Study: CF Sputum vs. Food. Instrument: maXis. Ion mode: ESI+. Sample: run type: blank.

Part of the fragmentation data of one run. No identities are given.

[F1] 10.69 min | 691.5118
242.0721:11; 368.3516:13; 577.3780:27; 579.3824:11; 650.6402:11; 688.6218:27; 689.4961:58; 689.5815:17;
689.6282:11; 691.5114:100

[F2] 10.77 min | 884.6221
184.0806:15; 194.2271:12; 227.1944:19; 279.0797:15; 297.1017:22; 305.9432:15; 353.1613:15; 374.1659:16;
449.2320:19; 884.6179:100

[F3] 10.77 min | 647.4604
252.2704:11; 262.2548:16; 264.2693:100; 265.2716:16; 282.2806:17; 283.2854:8; 292.2974:8; 441.2887:9;
536.5764:6; 647.4583:26

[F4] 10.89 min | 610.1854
147.0672:37; 250.2545:40; 264.2662:82; 265.2696:38; 282.2527:31; 287.0062:38; 299.0632:71; 355.0702:100;
480.5139:89; 494.5260:33

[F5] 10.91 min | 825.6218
184.0733:100; 184.1340:17; 215.0734:16; 267.2006:18; 297.0952:15; 600.6270:14; 644.9034:16; 683.6118:19;
687.6161:30; 822.6409:32

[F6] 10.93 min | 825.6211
101.0678:20; 132.0099:19; 176.0862:22; 184.0742:100; 195.0095:18; 227.2071:18; 247.2411:19; 278.1474:18;
782.5750:19; 823.6439:22

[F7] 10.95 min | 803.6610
184.0736:100; 185.0766:10; 264.2662:11; 297.0938:4; 603.5938:5; 603.6252:4; 620.6066:5; 659.6000:5;
661.6083:9; 803.6666:4

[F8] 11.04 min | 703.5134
184.0742:34; 207.1311:16; 286.1444:23; 304.1566:21; 322.1667:34; 350.1628:23; 462.2919:20; 605.5510:21;
701.3807:13; 703.5105:100

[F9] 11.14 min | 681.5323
132.1012:15; 133.0694:17; 153.0535:20; 181.0511:79; 207.0659:18; 235.0599:24; 253.0705:100; 254.0746:18;
643.6276:18; 679.4778:17

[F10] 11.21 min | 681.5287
163.0759:22; 181.0495:56; 207.0659:22; 209.0806:36; 210.0807:20; 225.0772:24; 235.0620:22; 253.0701:100;
264.2658:20; 679.4726:19

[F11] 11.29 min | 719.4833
139.1140:6; 184.0734:100; 185.0748:19; 278.1063:7; 355.2955:6; 577.5200:17; 578.5205:7; 580.4965:5;
631.0341:5; 719.4780:17

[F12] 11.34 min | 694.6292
163.0720:19; 181.0494:30; 207.0664:17; 209.0792:13; 225.0744:11; 235.0587:12; 253.0709:100; 309.1354:25;
327.1419:17; 694.6293:11

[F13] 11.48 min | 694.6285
181.0491:30; 207.0649:15; 209.0789:23; 235.0599:17; 253.0706:100; 254.0727:10; 271.0768:9; 309.1332:23;
327.1450:16; 694.6272:17

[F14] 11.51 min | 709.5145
184.0734:24; 495.2627:25; 496.2747:18; 551.3316:36; 607.3862:100; 608.3900:31; 663.4581:49; 705.5141:49;
706.5190:46; 707.5034:18

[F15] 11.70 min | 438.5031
95.0875:12; 123.1112:14; 125.0865:14; 142.1646:13; 249.0031:13; 294.2121:12; 352.6819:13; 377.2367:13;
387.1461:13; 438.5050:100

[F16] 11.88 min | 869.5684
124.0860:10; 149.0678:16; 162.1021:10; 165.1128:17; 190.1023:11; 204.1151:11; 207.1233:100; 208.1092:14;
256.2288:10; 867.5516:12

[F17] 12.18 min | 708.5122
495.2645:43; 551.3290:71; 552.3342:20; 607.3912:100; 608.3975:24; 609.3951:15; 663.4517:94; 664.4560:45;
665.4633:16; 708.5083:14

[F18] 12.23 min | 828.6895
166.0993:52; 184.0732:77; 264.2694:83; 265.2700:30; 282.2793:30; 630.6198:100; 632.6325:33; 648.6249:58;
649.6440:31; 810.6694:40

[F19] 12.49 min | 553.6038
265.2703:15; 270.2791:14; 270.3180:15; 284.2936:15; 311.2943:31; 508.5423:100; 509.5478:40; 534.5576:13;
550.6277:90; 551.6299:63

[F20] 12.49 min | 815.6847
184.0734:100; 185.0747:13; 199.1729:8; 207.9996:11; 264.2678:35; 265.2763:8; 616.6016:27; 634.6151:8;
635.6064:13; 813.6478:10

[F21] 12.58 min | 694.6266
130.1569:16; 184.0824:16; 227.2093:15; 247.1652:17; 260.2020:15; 417.3807:16; 502.4864:15; 649.5902:17;
652.5948:15; 694.6262:100

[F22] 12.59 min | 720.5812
123.1200:22; 184.0726:100; 184.1094:11; 185.0699:13; 283.2603:17; 577.5156:17; 578.5187:13; 579.5296:13;
604.5491:12; 605.5447:14

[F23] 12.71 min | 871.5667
116.1156:13; 117.0879:15; 241.0989:13; 267.0597:13; 453.3653:14; 477.4248:16; 593.2776:29; 790.4417:15;
800.6513:17; 871.5712:100

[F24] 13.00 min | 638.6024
81.0675:15; 151.1694:13; 252.2677:18; 264.2676:100; 265.2737:13; 282.2789:18; 311.2941:16; 313.2731:19;
508.5450:24; 590.5802:13

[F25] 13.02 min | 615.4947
187.0448:15; 221.1409:14; 223.2446:15; 255.2207:19; 264.2697:32; 339.2829:20; 482.5273:27; 575.2363:15;
613.5579:33; 615.4979:100

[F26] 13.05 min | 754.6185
132.1008:16; 146.9829:18; 153.0573:16; 184.0737:55; 253.0709:100; 339.3014:17; 383.2023:21; 453.3709:16;
615.4939:30; 616.4936:25

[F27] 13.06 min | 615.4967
102.0653:7; 137.1078:7; 145.1061:8; 264.2715:7; 338.2702:7; 482.6534:8; 577.5072:9; 613.5059:8;
613.5521:12; 615.4954:100

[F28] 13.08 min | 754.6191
99.1187:14; 121.0404:14; 181.0459:17; 184.0741:45; 225.0904:17; 253.0713:100; 254.0770:15; 615.4978:27;
616.4945:19; 752.5524:16

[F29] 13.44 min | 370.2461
124.0871:100; 129.0887:10; 149.0265:10; 179.0418:10; 184.0745:19; 206.1110:10; 210.9619:10; 246.1040:10;
265.8730:9; 336.2437:10

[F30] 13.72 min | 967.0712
479.9970:13; 651.9692:13; 659.4976:12; 724.6746:13; 777.4877:13; 778.7020:13; 787.0168:13; 853.9980:13;
922.0095:100; 923.0088:30
